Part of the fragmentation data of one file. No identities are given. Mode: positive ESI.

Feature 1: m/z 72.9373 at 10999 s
72.938 100
44.051 43
55.934 27
41.039 20
56.049 15
46.066 14
44.013 11
42.034 11
55.955 5
43.057 4
55.107 2
70.945 2
45.916 1

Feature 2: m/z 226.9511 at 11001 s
90.977 100
97.101 12
70.943 8
137.006 6
167.018 6
66.946 4
148.993 3
152.998 2

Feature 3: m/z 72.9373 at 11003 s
72.937 100
45.034 84
55.934 57
44.050 25
43.018 16
41.040 5
45.243 4
42.033 3
58.042 2
56.364 2

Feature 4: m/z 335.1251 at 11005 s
335.124 100
46.065 23
289.124 20
64.978 19
225.198 18
249.252 11
303.095 9
90.976 2

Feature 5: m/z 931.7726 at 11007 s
931.771 100
74.096 33
513.844 4
647.506 4
728.777 3
867.754 3
899.454 2
398.897 2
632.566 2
821.977 2
577.530 2
269.254 2
796.755 2
100.115 2
239.078 1
596.194 1
429.322 1
659.791 1
913.728 1
892.201 1

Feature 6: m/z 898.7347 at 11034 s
898.734 100
488.849 2
566.880 1
787.757 1
611.808 1
694.749 1
765.199 1
755.063 1

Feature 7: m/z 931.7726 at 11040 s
931.770 100
74.097 11
46.066 8
226.937 2
649.522 2
734.848 2
718.813 1
601.323 1
675.548 1
533.770 1
688.428 1
332.103 1
501.156 1

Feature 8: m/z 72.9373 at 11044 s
72.937 100
55.934 81
45.034 62
44.051 32
43.018 17
46.066 14
57.955 10
46.761 6

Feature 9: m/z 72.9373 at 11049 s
72.937 100
44.050 47
55.934 43
45.034 38
42.035 17
43.019 13
55.054 10
44.015 7
45.052 6
55.955 5

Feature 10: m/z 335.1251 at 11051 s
335.123 100
219.170 14
255.229 11
139.074 9
259.131 8
181.906 7
316.954 6
228.117 6
289.015 4
119.042 2
243.133 2
219.211 2

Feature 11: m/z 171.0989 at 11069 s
97.938 100
55.934 87
69.069 67
71.929 66
111.079 29
94.974 19
96.935 13
53.947 8
55.960 8
97.010 3

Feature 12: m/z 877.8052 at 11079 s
578.521 100
877.804 52
604.538 50
577.519 43
603.533 27
605.543 9
579.518 4
313.272 3
265.253 3
122.105 3
860.782 3

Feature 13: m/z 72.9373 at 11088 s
55.935 100
44.050 64
45.034 63
72.938 54
44.998 35
45.054 29
56.050 23
43.017 12
41.038 11
57.051 11
46.065 11
41.045 5

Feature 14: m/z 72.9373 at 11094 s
72.937 100
55.935 89
45.034 29
41.038 22
44.051 22
42.034 15
43.018 11
45.052 8
55.053 7

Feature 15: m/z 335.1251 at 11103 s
335.125 100
73.064 30
64.978 26
233.228 19
303.193 18
235.089 18
197.097 18
303.136 14
164.868 13
291.139 10
173.044 9
245.792 8
168.958 8
289.122 7
295.191 5

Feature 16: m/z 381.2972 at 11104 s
381.297 100
159.079 73
71.084 41
273.902 27
235.023 23
46.066 15
93.028 12
244.953 9
333.054 8
261.104 6
178.196 6
159.131 5
246.007 5
189.095 4
209.023 2

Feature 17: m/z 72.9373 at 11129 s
55.935 100
72.937 61
44.049 25
45.034 22
56.049 16
44.013 3

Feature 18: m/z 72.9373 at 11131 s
72.937 100
45.033 75
44.050 32
55.935 30
41.038 12
43.020 10
42.033 3
55.956 2

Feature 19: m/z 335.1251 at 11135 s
335.121 100
85.099 38
303.123 24
317.211 15
259.992 13
117.072 13
131.084 12
289.211 8
303.172 7
215.121 3
88.978 2

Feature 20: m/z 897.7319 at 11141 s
897.728 100
838.586 2
863.857 2
469.368 2
725.386 2
889.136 2
558.857 2
544.686 1
321.233 1
675.461 1
683.974 1
865.705 1
627.524 1
399.225 1
470.756 1

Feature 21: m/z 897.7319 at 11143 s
897.729 100
866.191 4
755.447 3
829.556 2
391.877 2
604.546 1
746.658 1
830.549 1
557.459 1
694.822 1
274.990 1

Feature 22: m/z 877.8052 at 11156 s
578.523 100
604.536 86
577.516 79
877.804 68
809.583 43
576.505 37
606.552 30
580.534 27
603.529 26
605.538 20
579.518 19
263.234 16
100.032 13
796.842 11
823.079 10
577.590 10
83.087 9
702.868 9
339.283 9
267.266 8
575.483 8
493.838 7
696.999 7
265.257 7
649.506 6
149.036 6
793.445 5
47.069 5
195.135 5
531.510 4
604.715 4
256.255 3
605.746 3
605.460 3
842.772 3
577.783 3

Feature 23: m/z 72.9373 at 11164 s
72.936 100
55.935 60
45.034 26
41.039 19
42.034 18
44.998 16
44.013 13
46.066 13
44.050 9
44.225 9
45.054 1

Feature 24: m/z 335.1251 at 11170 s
335.125 100
259.000 15
198.974 14
318.138 11
275.147 11
256.846 10
291.197 10
151.073 9
88.978 9
224.886 7
179.108 6
64.975 6
90.975 6
205.041 5
259.167 4
231.139 3
256.881 1
89.000 1

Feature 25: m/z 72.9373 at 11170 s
72.937 100
45.034 39
41.039 38
55.934 36
44.049 24
43.037 17
57.057 15
43.018 11
45.090 2
45.055 1
55.962 1

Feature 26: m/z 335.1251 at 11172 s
335.124 100
231.090 13
201.101 13
214.909 9
279.064 8
90.976 7
100.110 6
271.237 6
91.099 6
303.143 6
218.038 5
259.998 5
81.068 5
266.975 4
182.094 2

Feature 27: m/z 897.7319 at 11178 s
897.729 100
882.049 2
892.598 1
795.523 1
616.842 1
709.995 1
146.063 1
468.330 1
467.244 1
830.565 1
864.069 1
830.824 1
884.551 1
763.733 1
803.280 1

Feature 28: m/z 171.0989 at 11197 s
97.939 100
96.939 97
82.042 39
56.964 35
55.054 30
72.043 24
78.950 13
84.959 8
56.992 2

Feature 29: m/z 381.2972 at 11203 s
135.107 100
381.296 83
177.112 45
142.964 45
57.070 37
336.252 25
314.188 21
308.249 15
335.183 13
269.195 8
135.173 3

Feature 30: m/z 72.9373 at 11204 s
55.935 100
72.938 86
45.033 47
44.050 35
45.057 30
57.033 18
57.056 7

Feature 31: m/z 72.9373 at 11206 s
72.937 100
45.034 49
44.050 38
55.934 38
41.040 19
57.051 11
43.001 9
42.033 3
45.059 2

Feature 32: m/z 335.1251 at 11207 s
161.869 100
335.123 86
81.069 46
235.123 40
87.980 40
277.134 33
228.904 29
157.958 22
288.992 22
90.976 13
227.044 12

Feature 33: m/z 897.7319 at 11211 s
897.731 100
226.950 5
626.830 4
888.798 3
231.139 2
830.987 2
647.753 2
405.842 2
75.054 2
833.552 2
593.758 1
711.017 1
558.915 1
744.823 1
231.156 1
430.923 1
879.700 1
878.721 1
40.055 1
761.852 1
744.871 1

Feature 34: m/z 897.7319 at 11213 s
897.730 100
826.844 3
226.947 3
766.621 2
761.712 2
625.854 2
216.924 1
830.790 1
602.510 1
558.909 1
555.801 1
810.135 1
865.276 1

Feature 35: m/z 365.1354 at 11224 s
365.134 100
243.094 25
151.954 24
127.077 23
146.980 14
169.088 12
274.795 10
265.075 9
122.103 9
276.816 8
90.974 8
203.045 7
267.117 5
206.946 4
319.275 4
275.798 3
350.032 3
334.993 3
334.140 3
228.854 2
122.126 2
152.009 1
127.127 1

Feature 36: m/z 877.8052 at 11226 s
877.805 100
580.537 78
604.535 72
576.506 70
578.523 66
575.498 44
603.531 35
577.518 27
579.530 24
809.585 13
605.535 11
263.235 10
577.487 10
150.135 9
313.270 8
95.084 7
860.775 6
227.124 6
741.829 5
155.142 4
341.307 4
730.365 4
809.653 4
342.307 3
601.200 3
530.503 3
577.133 3
605.391 3
605.211 3
845.774 3
459.884 2
245.207 2
535.875 2
581.544 2
605.672 2
604.813 2

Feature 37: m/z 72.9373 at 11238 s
72.937 100
55.935 68
44.050 62
41.038 27
45.033 22
44.013 21
45.014 8
70.066 5
56.050 4
45.176 4
56.205 3
42.035 2
45.471 1

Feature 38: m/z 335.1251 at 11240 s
335.128 100
100.110 30
90.974 15
132.060 12
241.156 8
173.003 6
303.139 5
264.196 5
271.059 4
286.997 4

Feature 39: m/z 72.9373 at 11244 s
72.937 100
45.034 88
55.935 82
44.050 40
43.054 12
42.998 9
44.075 2

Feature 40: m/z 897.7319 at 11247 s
897.730 100
727.263 3
528.832 3
804.551 3
820.179 2
829.488 1
685.831 1
746.362 1
761.751 1
830.534 1
762.792 1
680.767 1

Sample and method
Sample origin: Homo sapiens
Mass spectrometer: 6545 Q-TOF LC/MS
Project: Metabolomics Workbench ST001753 - GNPS Modifying Chromatography Conditions for Improved Unknown Feature Identification in Untargeted Metabolomics
Tags: GNPS
